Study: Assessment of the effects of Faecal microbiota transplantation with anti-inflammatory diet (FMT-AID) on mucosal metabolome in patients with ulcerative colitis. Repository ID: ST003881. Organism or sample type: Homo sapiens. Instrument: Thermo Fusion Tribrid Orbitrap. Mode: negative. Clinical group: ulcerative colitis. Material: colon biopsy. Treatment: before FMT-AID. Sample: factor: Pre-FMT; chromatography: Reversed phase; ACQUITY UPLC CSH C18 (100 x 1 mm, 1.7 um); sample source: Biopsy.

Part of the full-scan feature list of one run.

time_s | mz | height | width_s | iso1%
179 | 197.0819 | 5.1e3 | 12 | -
180 | 232.9446 | 1.3e4 | 114 | -
180 | 123.9463 | 9.6e3 | 119 | -
180 | 102.9486 | 8.3e3 | 66 | -
180 | 102.9331 | 8.1e3 | 7 | -
180 | 196.9411 | 8.1e3 | 96 | -
180 | 291.8746 | 7.0e3 | 44 | -
180 | 174.9815 | 5.3e3 | 18 | -
182 | 114.9339 | 6.5e4 | 570 | -
182 | 303.9137 | 5.4e4 | 103 | -
182 | 254.9171 | 1.4e4 | 46 | -
182 | 286.9699 | 1.0e4 | 90 | -
182 | 329.8386 | 8.2e3 | 32 | -
182 | 252.9035 | 8.1e3 | 74 | -
182 | 316.8875 | 7.5e3 | 43 | -
182 | 180.8996 | 7.2e3 | 28 | -
182 | 150.9827 | 7.0e3 | 64 | -
182 | 300.9023 | 6.9e3 | 25 | -
182 | 194.9898 | 6.6e3 | 25 | -
184 | 118.9267 | 3.7e4 | 556 | -
184 | 241.8827 | 3.0e4 | 76 | -
184 | 159.8938 | 1.5e4 | 179 | -
184 | 320.8865 | 1.0e4 | 80 | -
184 | 163.8973 | 9.5e3 | 74 | -
184 | 150.0262 | 8.6e3 | 87 | -
184 | 132.8677 | 7.8e3 | 30 | -
184 | 90.9082 | 6.0e3 | 48 | -
184 | 184.0979 | 4.7e3 | 11 | -
186 | 205.9359 | 2.6e4 | 142 | -
186 | 275.9188 | 2.2e4 | 80 | -
186 | 414.0435 | 1.1e4 | 82 | -
186 | 240.9029 | 8.9e3 | 82 | -
186 | 224.9994 | 6.9e3 | 14 | -
186 | 148.9389 | 5.9e3 | 28 | -
186 | 352.1140 | 5.0e3 | 12 | -
187 | 91.0130 | 4.3e4 | 16 | -
187 | 203.9363 | 1.0e4 | 85 | -
187 | 159.1026 | 8.4e3 | 89 | -
187 | 114.0559 | 7.1e3 | 67 | -
187 | 337.8885 | 5.9e3 | 21 | -
